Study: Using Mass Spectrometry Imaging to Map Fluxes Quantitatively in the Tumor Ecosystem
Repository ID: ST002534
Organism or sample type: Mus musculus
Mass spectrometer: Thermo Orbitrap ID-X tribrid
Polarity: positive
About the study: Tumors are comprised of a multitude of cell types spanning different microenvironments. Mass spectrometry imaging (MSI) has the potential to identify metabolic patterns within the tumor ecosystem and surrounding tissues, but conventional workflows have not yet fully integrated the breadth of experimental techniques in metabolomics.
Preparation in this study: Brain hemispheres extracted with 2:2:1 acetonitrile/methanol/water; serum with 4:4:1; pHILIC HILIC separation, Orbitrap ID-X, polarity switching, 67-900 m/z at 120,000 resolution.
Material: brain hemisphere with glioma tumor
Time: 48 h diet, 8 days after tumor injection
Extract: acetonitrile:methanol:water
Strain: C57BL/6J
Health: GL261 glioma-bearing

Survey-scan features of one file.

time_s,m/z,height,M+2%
277,146.980,8.4e4,-
279,188.071,2.2e6,1
279,112.051,2.1e6,-
279,92.037,5.4e5,-
279,244.093,4.9e5,1
279,487.178,3.6e5,3
279,112.050,3.4e5,2
279,188.068,2.7e5,4
279,146.060,2.2e5,-
279,118.065,1.8e5,-
279,144.081,1.2e5,-
279,266.075,7.4e4,-
281,104.071,4.3e5,-
283,118.065,1.4e5,3
285,92.037,5.9e5,-
285,79.042,1.4e5,-
285,171.113,1.3e5,-
285,91.029,1.2e5,-
285,102.128,7.2e4,-
289,130.086,2.2e5,-
289,166.072,1.3e5,-
293,91.029,1.2e5,-
295,118.086,1.7e6,-
295,118.085,3.2e5,2
295,72.080,2.1e5,-
295,84.081,1.4e5,-
295,212.092,8.8e4,-
296,118.086,1.7e6,-
298,144.982,2.5e5,-
298,160.097,8.7e4,-
300,116.070,4.9e6,-
300,116.069,1.0e6,1
300,70.065,5.6e5,-
300,70.064,1.6e5,-
306,116.071,9.4e6,-
306,116.069,1.9e6,2
306,70.065,1.3e6,-
306,70.065,3.5e5,-
306,81.045,1.2e5,-
308,92.037,5.6e5,-
308,79.042,1.7e5,-
308,146.980,1.1e5,-
308,152.056,7.4e4,-
310,117.074,5.4e5,-
310,247.058,1.3e5,-
310,122.096,9.5e4,-
314,284.099,1.2e5,-
314,276.144,8.9e4,-
314,212.092,6.3e4,-
316,170.092,9.2e5,-
316,170.090,1.3e5,-
317,102.128,7.6e4,-
321,160.132,1.3e6,-
321,95.049,1.1e5,-
321,189.123,9.8e4,-
321,262.128,6.9e4,-
321,213.098,6.0e4,-
323,162.112,8.2e7,1
323,182.081,2.4e6,-
323,136.076,8.7e5,-
323,165.055,6.8e5,-
323,91.054,4.7e5,-
323,182.079,3.4e5,-
323,102.091,2.8e5,-
323,103.039,2.7e5,-
323,123.044,2.4e5,-
323,119.049,2.2e5,-
323,163.110,1.9e5,-
323,147.044,1.6e5,-
323,118.065,1.6e5,-
323,163.113,1.4e5,-
323,173.479,1.2e5,-
323,166.058,6.7e4,-
325,162.111,9.7e6,5
325,146.117,1.1e6,-
325,182.078,3.2e5,-
325,146.116,1.8e5,-
325,91.053,9.4e4,-
325,165.052,8.5e4,-
327,160.133,8.2e6,-
327,173.477,1.0e5,-
327,92.036,7.5e4,-
329,144.982,6.1e5,46
329,349.118,3.9e5,-
329,274.092,1.5e5,-
329,161.135,1.2e5,-
329,310.113,1.0e5,-
329,121.966,9.4e4,-
329,292.103,8.7e4,-
329,491.188,6.3e4,-
330,104.070,1.7e5,-
330,332.095,1.4e5,-
330,79.042,1.1e5,-
332,144.982,6.4e5,44
332,92.036,1.1e5,-
336,104.071,3.8e5,-
336,205.068,2.6e5,-
336,212.092,1.2e5,-
336,171.113,1.2e5,-
336,118.086,9.8e4,-
338,102.128,1.3e5,-
340,92.037,5.1e5,-
340,175.108,1.2e5,-
340,122.096,9.6e4,-
342,144.982,5.7e5,-
342,290.135,2.8e5,-
342,79.042,1.3e5,-
342,265.085,1.3e5,4
342,132.065,6.3e4,-
343,92.037,4.5e5,-
347,81.045,1.2e5,-
347,91.029,1.1e5,-
347,122.096,9.9e4,-
349,263.074,8.4e4,-
349,406.132,6.8e4,-
351,120.065,2.0e5,-
353,91.029,9.6e4,-
355,385.129,6.0e5,3
355,92.037,5.0e5,-
355,102.055,4.8e5,-
355,74.060,3.3e5,-
355,233.113,2.4e5,-
355,102.128,1.8e5,-
355,102.054,9.6e4,-
355,74.059,8.5e4,-
357,126.021,2.2e6,-
357,126.021,4.0e5,-
357,136.062,9.2e4,-
359,212.095,9.4e5,-
359,74.059,3.2e5,-
359,212.092,1.6e5,-
361,126.022,7.3e6,1
361,120.066,3.9e6,-
361,102.055,1.1e6,-
361,74.060,7.7e5,-
361,245.080,8.3e4,-
362,559.158,2.9e5,-
362,426.048,1.7e5,-
362,495.110,1.1e5,10
362,127.021,6.4e4,-
364,126.022,1.1e7,5
364,348.070,1.0e7,1
364,251.037,9.8e5,8
364,501.066,3.5e5,-
364,108.011,2.4e5,-
364,598.100,2.2e5,-
364,723.114,2.0e5,-
364,136.062,2.0e5,-
364,376.051,1.8e5,-
364,626.081,1.7e5,-
364,473.085,1.1e5,-
364,695.134,8.5e4,-
364,848.129,7.3e4,-
364,148.004,6.3e4,-
366,258.110,3.0e7,1
366,258.106,4.2e6,6
366,132.066,7.1e5,-
366,132.064,1.6e5,-
366,348.057,8.6e4,-
366,336.087,6.7e4,-
368,132.066,3.7e5,-
368,133.078,1.8e5,-
368,362.084,1.5e5,-
368,605.173,1.1e5,-
368,184.073,1.0e5,-
368,258.099,7.0e4,-
369,132.076,7.1e7,-
369,90.055,3.2e6,-
369,90.054,1.1e6,-
369,104.106,1.8e5,-
371,132.071,2.1e5,-
371,114.065,1.3e5,-
371,515.213,1.1e5,-
371,87.055,9.0e4,-
371,284.106,8.9e4,-
373,132.077,1.3e8,-
373,133.074,1.5e6,-
373,114.066,1.1e6,-
373,389.180,4.1e5,-
373,230.096,1.2e5,-
373,115.050,7.6e4,-
375,132.075,1.7e7,-
375,263.146,1.1e6,-
375,173.477,2.2e5,-
375,439.161,9.4e4,-
376,308.091,3.8e6,4
376,148.060,1.9e6,-
376,148.059,2.8e5,-
376,133.072,1.9e5,-
376,132.068,1.3e5,-
376,132.089,1.1e5,-
376,179.048,9.8e4,-
378,90.055,6.3e6,-
378,134.081,5.1e5,-
378,173.479,2.4e5,-
378,110.027,1.5e5,-
378,615.175,9.5e4,-
378,132.114,8.5e4,-
378,132.061,7.2e4,-
380,664.117,6.8e5,4
381,148.061,1.0e7,1
381,130.050,3.8e6,-
381,102.055,8.7e5,-
381,84.044,3.9e5,-
381,110.027,3.5e5,-
381,102.054,1.7e5,-
381,330.073,1.6e5,-
383,217.130,4.2e5,-
383,129.066,2.9e5,-
385,84.044,4.0e6,-
385,146.092,1.0e5,-
387,130.050,2.0e7,-
387,130.048,3.0e6,3
387,147.074,2.9e6,4
387,102.128,2.4e5,-
387,169.058,2.0e5,-
387,282.120,1.7e5,-
387,189.123,6.3e4,-
389,148.080,1.2e6,-
389,101.071,4.8e5,-
389,146.093,3.6e5,-
389,104.070,2.5e5,-
389,293.146,2.5e5,-
389,79.042,1.7e5,-
389,81.045,8.4e4,-
389,171.113,6.7e4,-
390,147.075,2.9e6,4
390,184.070,5.8e5,8
390,86.059,1.0e5,-
390,134.044,9.6e4,-
390,101.070,8.2e4,-
390,176.055,6.5e4,-
390,158.044,6.2e4,-
392,84.044,8.3e5,-
392,87.043,6.0e5,-
392,134.044,4.3e5,-
394,87.044,3.5e6,-
394,185.077,3.6e5,-
395,86.060,4.1e6,-
395,86.059,9.2e5,-
395,134.045,7.2e5,-
395,162.076,3.5e5,-
395,367.139,2.3e5,-
395,176.055,2.2e5,-
395,88.039,2.2e5,-
395,158.045,1.4e5,-
395,206.055,1.1e5,-
395,144.066,1.0e5,-
397,104.071,9.5e6,-
397,184.071,1.2e6,-
397,69.033,5.1e5,-
397,105.074,4.3e5,-
397,262.051,2.2e5,-
397,69.033,1.3e5,-
397,105.073,8.0e4,-
397,116.034,6.4e4,-
403,92.036,1.2e5,-
403,768.123,7.0e4,-
406,106.050,5.3e5,-
406,119.064,4.6e5,-
406,101.034,3.8e5,-
406,106.049,9.7e4,-
406,119.063,7.8e4,-
406,101.034,7.3e4,-
408,118.061,1.3e7,-
408,216.063,3.5e5,-
408,76.039,3.2e5,-
408,325.043,2.9e5,-
408,329.149,1.2e5,-
408,119.058,1.1e5,-
408,122.096,8.2e4,-
408,97.028,7.6e4,-
408,76.039,7.3e4,-
408,198.053,6.6e4,-
408,430.086,6.5e4,-
410,118.060,2.5e6,2
410,106.050,4.6e5,-
410,72.056,6.7e4,-
412,276.119,1.1e5,-
414,227.114,7.7e5,-
414,489.115,4.9e5,3
417,560.079,4.0e5,4
417,159.075,2.4e5,-
417,122.096,1.0e5,-
417,70.065,7.5e4,-
417,115.087,7.5e4,-
417,198.085,6.8e4,-
419,176.103,1.9e6,-
419,113.071,1.5e5,-
419,204.086,1.3e5,-
419,160.080,1.0e5,-
419,157.011,6.7e4,-
421,608.089,6.7e5,4
421,630.071,6.4e4,-
423,137.045,4.3e5,1
423,277.139,2.1e5,-
425,184.073,1.3e6,-
425,102.128,2.4e5,-
425,130.050,1.6e5,-
425,79.042,1.2e5,-
425,81.045,1.0e5,-
427,349.054,5.3e5,1
427,212.092,6.6e4,-
428,92.036,1.1e5,-
428,137.044,9.2e4,-
430,91.029,8.3e4,-
432,144.982,1.2e5,-
434,428.037,6.7e5,2
434,142.026,4.5e5,-
436,92.037,3.7e5,-
436,102.128,2.5e5,-
436,88.112,1.5e5,-
436,324.059,1.2e5,-
438,79.042,1.0e5,-
440,212.092,9.2e4,-
442,184.073,8.7e5,-
442,212.095,5.8e5,1
442,308.091,1.5e5,3
442,156.076,1.3e5,-
444,88.112,1.6e5,-
444,437.134,7.7e4,-
445,156.077,2.4e5,-
445,130.050,1.7e5,-
445,110.071,1.0e5,-
445,148.060,1.0e5,-
445,171.113,6.3e4,-
447,447.068,1.4e5,-
453,399.145,1.9e5,5
455,156.077,3.1e5,-
455,233.150,1.1e5,-
457,223.075,2.1e5,4
457,110.071,1.5e5,-
459,405.010,2.9e5,2
459,102.128,2.8e5,-
459,584.089,1.6e5,-
459,81.045,8.1e4,-
461,92.037,3.1e5,-
461,291.130,1.9e5,-
461,198.027,6.4e4,-
463,364.065,1.2e6,1
465,152.057,2.3e5,-
465,110.071,2.1e5,-
465,386.047,1.6e5,-
474,277.103,5.3e5,1
476,79.042,9.9e4,-
476,122.096,9.6e4,-
476,261.037,6.7e4,-
478,508.003,1.5e5,-
478,144.982,9.6e4,-
478,91.029,7.8e4,-
478,92.036,7.3e4,-
480,110.071,2.8e5,-
480,242.642,1.1e5,-
482,156.077,5.6e5,-
482,81.045,8.9e4,-
488,327.080,3.9e5,-
488,92.037,3.2e5,-
488,148.061,2.6e5,-
490,305.098,2.7e5,-
490,631.171,7.1e4,-
490,343.054,6.2e4,-
492,613.159,1.9e5,8
494,198.953,8.6e4,-
496,176.971,1.1e6,2
496,92.036,8.6e4,-
496,212.092,7.0e4,-
497,79.042,8.6e4,-
497,98.984,7.1e4,-
499,158.961,2.4e5,-
501,176.971,2.5e6,1
501,193.998,9.9e4,-
501,81.045,7.4e4,-
503,176.969,3.7e5,-
503,528.899,1.4e5,-
505,352.935,9.7e5,2
507,352.928,9.8e4,-
513,444.032,1.0e5,-
515,92.036,7.2e4,-
518,88.112,1.5e5,-
522,81.045,7.0e4,-
524,92.037,3.0e5,-
524,122.096,1.0e5,-
524,79.042,7.2e4,-
524,91.029,6.9e4,-
526,156.077,1.1e5,-
532,92.037,2.7e5,-
532,158.961,1.5e5,-
532,79.042,7.9e4,-
532,144.982,7.6e4,-
532,81.045,7.5e4,-
538,104.107,2.7e6,-
538,104.106,5.6e5,-
538,464.081,3.4e5,2
541,104.107,1.0e7,-
545,105.109,1.3e5,-
547,105.110,8.5e5,-
551,104.106,2.1e6,-
555,176.971,1.4e6,-
564,92.037,2.2e5,-
568,158.961,1.1e5,-
